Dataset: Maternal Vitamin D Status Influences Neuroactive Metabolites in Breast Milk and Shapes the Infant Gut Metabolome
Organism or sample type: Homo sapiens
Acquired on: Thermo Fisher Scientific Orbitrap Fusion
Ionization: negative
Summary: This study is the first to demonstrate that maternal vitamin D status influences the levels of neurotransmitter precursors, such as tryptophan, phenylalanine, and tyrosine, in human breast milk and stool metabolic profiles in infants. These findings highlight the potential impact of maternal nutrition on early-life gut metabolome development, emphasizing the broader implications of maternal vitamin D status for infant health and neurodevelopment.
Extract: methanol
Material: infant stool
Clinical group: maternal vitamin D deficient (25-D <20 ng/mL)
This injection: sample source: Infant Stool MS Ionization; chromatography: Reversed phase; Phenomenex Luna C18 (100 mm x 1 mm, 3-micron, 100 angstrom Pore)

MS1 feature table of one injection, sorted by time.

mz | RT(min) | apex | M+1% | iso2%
456.2966 | 16.36 | 3.5e4 | 25 | -
412.2702 | 16.37 | 2.9e4 | 30 | -
605.2977 | 16.38 | 5.8e4 | 36 | -
378.2858 | 16.38 | 2.4e4 | - | -
527.2686 | 16.39 | 6.9e4 | - | -
188.0928 | 16.41 | 4.9e4 | - | -
566.3152 | 16.41 | 4.0e4 | - | -
199.1704 | 16.41 | 3.3e4 | - | -
388.2702 | 16.42 | 1.0e5 | 27 | -
462.2861 | 16.42 | 5.7e4 | 30 | -
144.1030 | 16.42 | 4.0e4 | - | -
427.1794 | 16.42 | 2.9e4 | - | -
490.2362 | 16.42 | 2.2e4 | - | -
530.2699 | 16.43 | 4.6e4 | - | -
546.2896 | 16.46 | 4.1e4 | - | -
426.2859 | 16.46 | 3.0e4 | 28 | -
547.2934 | 16.46 | 2.5e4 | 22 | -
432.2965 | 16.47 | 2.8e4 | - | -
295.1113 | 16.48 | 2.1e4 | - | -
387.2022 | 16.48 | 3.7e4 | - | -
535.3390 | 16.48 | 2.5e4 | 40 | -
137.0244 | 16.49 | 1.0e5 | 8 | -
483.3328 | 16.49 | 7.0e4 | 29 | -
592.3486 | 16.49 | 3.8e4 | - | -
482.2297 | 16.50 | 3.0e4 | - | -
546.2745 | 16.51 | 3.2e4 | - | -
506.3335 | 16.53 | 5.1e4 | - | -
411.2386 | 16.53 | 2.6e4 | 30 | -
568.3309 | 16.53 | 2.1e4 | - | -
452.2735 | 16.57 | 4.7e4 | 12 | -
145.0506 | 16.57 | 4.0e4 | - | -
401.0776 | 16.60 | 2.3e4 | 30 | -
401.2290 | 16.61 | 8.2e4 | 19 | -
553.3384 | 16.61 | 3.1e4 | - | -
569.3327 | 16.62 | 4.2e4 | - | -
497.3120 | 16.62 | 2.9e4 | - | -
327.2174 | 16.62 | 2.6e4 | 27 | -
313.1193 | 16.64 | 7.2e4 | 23 | -
341.2077 | 16.64 | 4.8e4 | 19 | -
274.0392 | 16.64 | 4.6e4 | 16 | -
403.2698 | 16.64 | 4.2e4 | 25 | -
398.2294 | 16.65 | 4.9e4 | - | -
629.3538 | 16.65 | 2.3e4 | - | -
379.2123 | 16.66 | 5.5e4 | 24 | -
567.3165 | 16.67 | 3.8e4 | 33 | -
444.2142 | 16.67 | 3.6e4 | - | -
540.3366 | 16.69 | 2.7e4 | 45 | -
443.2108 | 16.70 | 1.2e5 | - | -
456.2950 | 16.70 | 2.7e4 | - | -
553.2104 | 16.70 | 2.4e4 | - | -
537.2388 | 16.73 | 2.0e4 | 36 | -
475.2677 | 16.73 | 6.5e4 | 29 | -
443.2569 | 16.73 | 5.5e4 | 26 | 33
442.2810 | 16.74 | 3.7e4 | - | -
317.1755 | 16.74 | 3.2e4 | 22 | -
598.2078 | 16.74 | 3.0e4 | - | -
489.2988 | 16.74 | 2.6e4 | 29 | 21
494.3123 | 16.75 | 3.1e4 | 26 | -
527.3227 | 16.75 | 2.2e4 | 33 | -
315.1350 | 16.77 | 7.2e4 | 18 | -
410.2263 | 16.79 | 3.4e4 | - | -
459.1693 | 16.81 | 6.3e4 | 23 | -
596.1922 | 16.83 | 2.2e4 | 41 | -
117.0192 | 16.84 | 6.1e4 | - | -
465.1904 | 16.84 | 5.7e4 | - | -
214.1448 | 16.84 | 4.6e4 | 13 | -
362.2909 | 16.84 | 5.6e4 | 20 | -
270.0490 | 16.84 | 4.1e4 | - | -
467.2017 | 16.85 | 1.1e5 | 14 | -
441.2412 | 16.85 | 2.7e4 | - | -
491.2628 | 16.85 | 2.0e4 | 28 | -
500.2039 | 16.86 | 5.2e4 | 27 | -
473.2518 | 16.86 | 4.8e4 | - | -
398.1930 | 16.86 | 4.2e4 | - | -
539.3228 | 16.86 | 2.0e4 | 40 | -
613.3588 | 16.87 | 8.2e4 | - | -
536.3230 | 16.88 | 6.9e4 | - | -
287.1401 | 16.88 | 6.5e4 | 21 | -
585.3276 | 16.88 | 4.9e4 | 37 | -
318.1742 | 16.88 | 2.1e4 | - | -
467.2650 | 16.90 | 1.3e5 | 26 | -
242.1762 | 16.91 | 3.9e4 | - | -
614.3623 | 16.91 | 2.9e4 | 26 | -
537.3264 | 16.91 | 2.4e4 | - | -
362.9828 | 16.91 | 2.2e4 | - | -
605.2977 | 16.93 | 3.1e4 | - | -
313.1193 | 16.96 | 8.3e4 | 18 | -
248.0976 | 16.96 | 6.7e4 | 9 | -
545.1999 | 16.97 | 3.1e4 | 27 | -
261.0256 | 16.97 | 2.2e4 | - | -
483.2825 | 16.97 | 2.1e4 | 27 | -
288.1218 | 16.98 | 2.4e4 | - | -
601.2664 | 16.99 | 4.4e4 | 46 | -
302.6168 | 16.99 | 2.6e4 | - | -
362.9554 | 16.99 | 2.1e4 | - | -
508.3281 | 17.01 | 5.5e4 | 32 | -
479.3014 | 17.01 | 3.8e4 | - | -
440.2764 | 17.01 | 3.0e4 | 19 | -
503.3131 | 17.01 | 2.7e4 | - | -
515.3048 | 17.01 | 2.4e4 | - | -
296.6167 | 17.01 | 2.3e4 | - | -
464.1826 | 17.02 | 7.2e4 | - | -
603.2820 | 17.02 | 6.8e4 | 32 | -
643.3695 | 17.03 | 4.9e4 | 37 | -
163.0401 | 17.03 | 4.8e4 | - | -
283.1187 | 17.04 | 5.6e4 | 16 | -
306.0226 | 17.04 | 3.1e4 | - | -
458.1015 | 17.05 | 5.3e4 | - | -
117.0192 | 17.06 | 6.4e4 | - | -
469.1326 | 17.06 | 4.1e4 | 21 | -
324.0330 | 17.06 | 2.1e4 | - | -
524.3417 | 17.07 | 5.6e4 | 38 | -
640.3334 | 17.07 | 4.0e4 | - | -
341.9990 | 17.07 | 3.8e4 | - | -
467.3014 | 17.08 | 3.6e4 | 36 | -
451.2161 | 17.08 | 2.4e4 | - | -
449.2544 | 17.08 | 6.2e4 | - | -
190.9284 | 17.08 | 5.9e4 | - | -
395.2436 | 17.08 | 2.2e4 | 29 | -
478.1984 | 17.08 | 2.1e4 | - | -
583.3119 | 17.09 | 6.8e4 | 33 | -
551.3228 | 17.09 | 3.9e4 | - | -
403.2488 | 17.09 | 3.4e4 | - | -
530.2876 | 17.11 | 4.6e4 | - | -
342.1740 | 17.13 | 4.2e4 | - | -
145.0506 | 17.13 | 4.1e4 | - | -
443.1975 | 17.13 | 3.5e4 | 26 | -
327.2650 | 17.14 | 1.0e5 | 20 | -
520.3281 | 17.14 | 3.4e4 | - | -
440.3017 | 17.15 | 2.8e4 | 31 | -
465.3220 | 17.15 | 2.5e4 | 31 | -
497.3484 | 17.16 | 6.6e4 | 32 | -
362.9827 | 17.17 | 2.1e4 | - | -
553.3384 | 17.18 | 6.8e4 | 36 | -
492.3330 | 17.18 | 6.4e4 | 32 | -
461.1849 | 17.20 | 9.5e4 | 25 | 4
399.1480 | 17.20 | 8.4e4 | 23 | 6
497.3121 | 17.22 | 3.2e4 | 39 | -
552.2030 | 17.25 | 9.0e4 | 42 | 12
525.2162 | 17.25 | 7.8e4 | 27 | 10
113.3215 | 17.25 | 2.1e4 | - | -
475.2677 | 17.26 | 1.4e5 | 29 | -
550.3210 | 17.27 | 8.9e4 | - | -
503.2681 | 17.27 | 3.2e4 | - | -
507.2053 | 17.27 | 2.3e4 | 33 | -
555.2105 | 17.28 | 2.9e4 | 25 | -
539.3228 | 17.32 | 4.7e4 | 30 | -
423.2750 | 17.32 | 5.7e4 | - | -
301.1556 | 17.34 | 4.2e4 | 17 | -
601.2665 | 17.34 | 3.1e4 | 35 | -
599.2508 | 17.34 | 2.4e4 | 41 | -
613.3589 | 17.35 | 2.4e4 | 42 | -
393.2644 | 17.36 | 5.3e4 | 27 | -
458.1014 | 17.36 | 2.1e4 | - | -
489.2328 | 17.37 | 1.1e5 | - | -
489.2430 | 17.37 | 1.1e5 | - | -
509.2191 | 17.37 | 3.5e4 | 27 | -
439.2701 | 17.37 | 3.3e4 | 38 | -
497.3484 | 17.39 | 8.8e4 | 30 | -
416.3015 | 17.39 | 7.3e4 | 22 | -
117.0192 | 17.39 | 6.3e4 | - | -
478.3175 | 17.39 | 6.3e4 | 34 | -
341.9990 | 17.39 | 2.2e4 | - | -
368.1897 | 17.40 | 4.0e4 | - | -
490.2361 | 17.40 | 3.3e4 | - | -
449.3274 | 17.41 | 6.8e4 | 27 | -
145.0506 | 17.41 | 3.7e4 | - | -
469.3170 | 17.41 | 3.3e4 | 42 | -
393.2280 | 17.43 | 5.6e4 | 22 | -
550.1873 | 17.44 | 8.8e4 | - | -
470.2581 | 17.44 | 6.4e4 | - | -
385.2342 | 17.44 | 2.1e4 | - | -
443.1746 | 17.45 | 3.8e4 | 29 | -
267.1603 | 17.46 | 3.2e4 | 16 | -
451.2881 | 17.47 | 4.3e4 | 30 | -
117.0192 | 17.47 | 5.7e4 | - | -
523.2007 | 17.47 | 2.2e4 | 32 | -
441.2414 | 17.48 | 1.3e5 | 27 | 30
509.3120 | 17.48 | 2.9e4 | - | -
505.1896 | 17.48 | 2.8e4 | 36 | -
553.1956 | 17.48 | 2.7e4 | - | -
112.8176 | 17.51 | 2.2e4 | - | -
230.1479 | 17.51 | 2.3e4 | - | -
454.2789 | 17.53 | 4.1e4 | - | -
596.1921 | 17.54 | 4.4e4 | 35 | -
551.1937 | 17.54 | 3.6e4 | - | -
117.0192 | 17.55 | 6.3e4 | - | -
530.2794 | 17.56 | 3.1e4 | 37 | -
383.3276 | 17.57 | 3.6e4 | 23 | -
336.1592 | 17.59 | 2.6e4 | 38 | -
551.3087 | 17.59 | 2.1e4 | 28 | -
362.9826 | 17.59 | 2.1e4 | - | -
145.0506 | 17.60 | 3.7e4 | - | -
475.2678 | 17.61 | 3.5e4 | - | -
598.2078 | 17.61 | 2.3e4 | 39 | -
570.3432 | 17.62 | 3.2e4 | 47 | -
601.2664 | 17.62 | 2.6e4 | - | -
443.2570 | 17.64 | 2.9e4 | - | -
547.2947 | 17.64 | 5.5e4 | - | -
202.0716 | 17.65 | 2.1e4 | - | -
437.2907 | 17.66 | 4.7e4 | 27 | -
145.0506 | 17.66 | 3.9e4 | - | -
129.0557 | 17.67 | 9.9e4 | - | -
117.0192 | 17.68 | 6.4e4 | - | -
145.0506 | 17.68 | 3.8e4 | - | -
344.1897 | 17.68 | 3.7e4 | - | -
307.1185 | 17.69 | 3.5e4 | 19 | -
495.3327 | 17.70 | 7.0e4 | 30 | -
362.9827 | 17.70 | 2.2e4 | - | -
131.0713 | 17.71 | 5.4e4 | - | -
627.3745 | 17.72 | 9.5e4 | 41 | 8
117.0192 | 17.72 | 6.5e4 | - | -
442.3174 | 17.72 | 4.6e4 | 31 | -
411.3338 | 17.72 | 2.0e4 | - | -
411.1845 | 17.73 | 3.9e4 | - | -
467.2108 | 17.73 | 3.2e4 | 29 | -
352.8532 | 17.73 | 2.4e4 | - | -
399.1844 | 17.74 | 9.6e4 | - | -
387.2861 | 17.74 | 7.5e4 | 21 | -
145.9307 | 17.74 | 6.5e4 | - | -
486.3437 | 17.74 | 2.8e4 | 24 | -
362.9556 | 17.74 | 2.1e4 | - | -
401.1637 | 17.75 | 4.3e4 | 21 | -
397.1853 | 17.75 | 2.8e4 | - | -
633.2923 | 17.78 | 3.4e4 | 31 | -
400.1877 | 17.78 | 2.4e4 | - | -
599.2507 | 17.79 | 1.1e5 | 37 | -
145.0506 | 17.80 | 3.8e4 | - | -
630.2585 | 17.82 | 4.0e4 | 34 | -
552.2030 | 17.83 | 2.8e4 | - | -
453.2658 | 17.84 | 3.1e4 | 32 | -
453.3038 | 17.85 | 4.6e4 | 30 | -
409.3433 | 17.85 | 2.4e4 | 25 | -
117.0192 | 17.86 | 5.7e4 | - | -
443.2570 | 17.86 | 1.2e5 | 26 | 28
403.2488 | 17.86 | 1.0e5 | 26 | -
475.2677 | 17.87 | 1.2e5 | 27 | 5
525.2163 | 17.87 | 5.1e4 | 32 | -
598.2078 | 17.87 | 4.9e4 | 34 | -
553.2105 | 17.88 | 3.4e4 | 34 | 71
343.1183 | 17.89 | 2.4e4 | 29 | -
449.2911 | 17.90 | 2.8e4 | - | -
512.2489 | 17.90 | 2.1e4 | - | -
495.2964 | 17.93 | 8.7e4 | 29 | -
473.3039 | 17.94 | 4.1e4 | - | -
479.3015 | 17.94 | 2.1e4 | - | -
601.2664 | 17.94 | 3.1e4 | - | -
551.3208 | 17.94 | 2.9e4 | - | -
145.0506 | 17.96 | 3.8e4 | - | -
531.2998 | 17.98 | 9.8e4 | - | -
461.2907 | 17.98 | 3.3e4 | - | -
329.2331 | 18.00 | 2.8e4 | 25 | -
468.3329 | 18.01 | 7.6e4 | 30 | -
532.3032 | 18.01 | 2.9e4 | - | -
437.3496 | 18.01 | 2.9e4 | - | -
625.3589 | 18.01 | 2.9e4 | 36 | -
481.7423 | 18.01 | 2.1e4 | - | -
112.9855 | 18.01 | 6.5e4 | - | -
117.0192 | 18.01 | 6.3e4 | - | -
362.9556 | 18.01 | 2.2e4 | - | -
221.0819 | 18.02 | 3.8e4 | 15 | -
511.2735 | 18.03 | 6.5e4 | - | -
459.1692 | 18.03 | 6.5e4 | 25 | -
497.2943 | 18.03 | 4.7e4 | - | -
527.2685 | 18.04 | 6.7e4 | - | -
456.2305 | 18.04 | 3.4e4 | - | -
366.1669 | 18.04 | 2.7e4 | - | -
581.2401 | 18.04 | 2.4e4 | - | -
473.2392 | 18.04 | 2.3e4 | - | -
512.2593 | 18.04 | 2.3e4 | - | -
467.3013 | 18.06 | 2.9e4 | 31 | -
227.1289 | 18.06 | 2.5e4 | - | -
144.0666 | 18.07 | 5.9e4 | - | -
131.0713 | 18.08 | 5.0e4 | - | -
117.0192 | 18.10 | 5.8e4 | 5 | -
443.1745 | 18.10 | 3.3e4 | 29 | -
455.2272 | 18.13 | 1.2e5 | - | -
465.3220 | 18.13 | 1.2e5 | 30 | 7
455.2375 | 18.13 | 1.0e5 | 13 | -
513.2892 | 18.13 | 6.1e4 | 31 | 6
362.9829 | 18.13 | 2.2e4 | - | -
511.3277 | 18.15 | 5.4e4 | - | -
465.1951 | 18.15 | 2.9e4 | 37 | -
117.0192 | 18.17 | 5.5e4 | - | -
374.3272 | 18.17 | 3.4e4 | 25 | -
445.1905 | 18.19 | 1.1e5 | - | -
552.2030 | 18.19 | 1.2e5 | 39 | -
555.2107 | 18.19 | 3.2e4 | 31 | -
476.2711 | 18.20 | 5.0e4 | 18 | -
112.9855 | 18.20 | 4.1e4 | - | -
507.2055 | 18.23 | 2.6e4 | - | -
453.2702 | 18.25 | 1.3e5 | - | -
456.2934 | 18.25 | 1.0e5 | 13 | -
450.5900 | 18.25 | 2.8e4 | - | -
456.0045 | 18.25 | 2.7e4 | - | -
407.2593 | 18.25 | 2.2e4 | - | -
117.0193 | 18.26 | 5.1e4 | - | -
101.8201 | 18.27 | 2.2e4 | - | -
470.2759 | 18.27 | 2.1e4 | 38 | -
525.2163 | 18.28 | 9.3e4 | - | -
113.3214 | 18.28 | 5.4e4 | - | -
454.2793 | 18.29 | 9.6e4 | - | -
158.0823 | 18.29 | 9.1e4 | - | -
454.2730 | 18.29 | 7.6e4 | - | -
113.3227 | 18.29 | 2.8e4 | - | -
497.3122 | 18.29 | 2.5e4 | - | -
445.2546 | 18.30 | 8.7e4 | 27 | -
503.2684 | 18.30 | 3.4e4 | 26 | -
145.0506 | 18.31 | 2.8e4 | - | -
444.2608 | 18.32 | 7.4e4 | - | -
495.2964 | 18.33 | 3.2e4 | 32 | -
526.2189 | 18.33 | 3.0e4 | 22 | -
453.2497 | 18.33 | 5.5e4 | - | -
117.0192 | 18.33 | 4.9e4 | - | -
362.9557 | 18.34 | 2.1e4 | - | -
129.0557 | 18.35 | 7.2e4 | - | -
255.2330 | 18.38 | 2.6e4 | - | -
444.3333 | 18.39 | 1.2e5 | 29 | 4
129.0557 | 18.39 | 7.1e4 | - | -
446.1940 | 18.39 | 3.0e4 | 12 | -
465.3220 | 18.39 | 2.6e4 | 40 | -
145.0506 | 18.39 | 3.4e4 | - | -
355.2962 | 18.43 | 4.7e4 | 26 | -
487.2371 | 18.45 | 1.2e5 | - | -
117.0192 | 18.46 | 6.2e4 | - | -
529.2842 | 18.46 | 3.9e4 | 28 | -
595.3847 | 18.46 | 2.4e4 | - | -
455.2273 | 18.47 | 1.4e5 | 28 | -
222.0805 | 18.47 | 3.8e4 | - | -
455.2375 | 18.48 | 1.2e5 | - | -
443.2108 | 18.48 | 2.8e4 | - | -
486.2249 | 18.48 | 2.0e4 | - | -
488.2405 | 18.49 | 3.7e4 | 19 | -
362.9827 | 18.49 | 2.4e4 | - | -
380.2520 | 18.50 | 2.8e4 | - | -
461.2289 | 18.50 | 2.1e4 | 59 | -
459.1692 | 18.52 | 5.1e4 | 28 | -
379.2487 | 18.52 | 1.1e5 | - | -
485.2214 | 18.52 | 7.2e4 | - | -
311.1863 | 18.52 | 2.9e4 | 22 | -
117.0192 | 18.53 | 6.1e4 | - | -
471.2421 | 18.55 | 6.5e4 | - | -
448.3069 | 18.56 | 3.4e4 | 32 | -
259.1915 | 18.58 | 3.3e4 | - | -
495.3328 | 18.58 | 4.3e4 | - | -
131.0713 | 18.59 | 4.8e4 | - | -
117.0192 | 18.60 | 6.0e4 | - | -
517.2841 | 18.61 | 7.5e4 | 29 | -
335.1861 | 18.61 | 4.3e4 | - | -
145.0506 | 18.61 | 3.8e4 | - | -
470.3486 | 18.62 | 1.1e5 | 27 | 6
437.2907 | 18.62 | 8.8e4 | 25 | -
441.1588 | 18.62 | 6.4e4 | - | -
607.3483 | 18.62 | 3.4e4 | - | -
393.1738 | 18.62 | 3.4e4 | - | -
411.1845 | 18.62 | 2.9e4 | - | -
281.2485 | 18.62 | 2.4e4 | 22 | -
362.9554 | 18.62 | 2.2e4 | - | -
302.6115 | 18.63 | 2.2e4 | - | -
401.1637 | 18.66 | 2.8e4 | 25 | -
323.2224 | 18.66 | 2.2e4 | 18 | -
445.1702 | 18.67 | 2.4e4 | - | -
362.9830 | 18.67 | 2.3e4 | - | -
331.2487 | 18.67 | 1.0e5 | 19 | -
302.1098 | 18.70 | 6.8e4 | - | -
227.1289 | 18.71 | 9.6e4 | 14 | -
242.1398 | 18.73 | 4.0e4 | 14 | -
415.2157 | 18.73 | 3.4e4 | 36 | -
129.0557 | 18.75 | 9.4e4 | - | -
587.2871 | 18.75 | 5.5e4 | 40 | -
112.9855 | 18.76 | 6.7e4 | - | -
593.3591 | 18.76 | 6.0e4 | 35 | 10
399.1480 | 18.76 | 5.6e4 | 24 | -
528.2637 | 18.76 | 4.2e4 | - | -
341.2077 | 18.80 | 2.4e4 | 23 | -
280.9830 | 18.81 | 2.3e4 | - | -
362.9828 | 18.81 | 2.2e4 | - | -
112.9855 | 18.83 | 7.1e4 | - | -
117.0192 | 18.83 | 6.6e4 | - | -
567.3169 | 18.83 | 2.1e4 | - | -
145.9307 | 18.83 | 5.9e4 | - | -
285.2071 | 18.83 | 2.7e4 | - | -
117.9286 | 18.84 | 3.9e4 | 11 | -
352.8532 | 18.86 | 2.1e4 | - | -
450.2609 | 18.86 | 2.1e4 | - | -
131.0713 | 18.87 | 4.9e4 | - | -
112.9855 | 18.88 | 7.2e4 | - | -
117.0192 | 18.88 | 6.4e4 | - | -
514.2844 | 18.88 | 4.0e4 | 30 | -
145.0506 | 18.88 | 3.8e4 | - | -
233.9308 | 18.89 | 2.9e4 | - | -
187.1340 | 18.89 | 3.0e4 | - | -
288.1218 | 18.90 | 2.1e4 | - | -
207.9311 | 18.91 | 3.8e4 | - | -
609.3640 | 18.91 | 2.6e4 | - | -
296.9777 | 18.93 | 3.5e4 | - | -
192.9288 | 18.94 | 2.5e4 | - | -
611.3796 | 18.96 | 8.7e4 | 37 | -
145.0506 | 18.96 | 3.7e4 | - | -
329.2330 | 18.97 | 2.1e4 | - | -
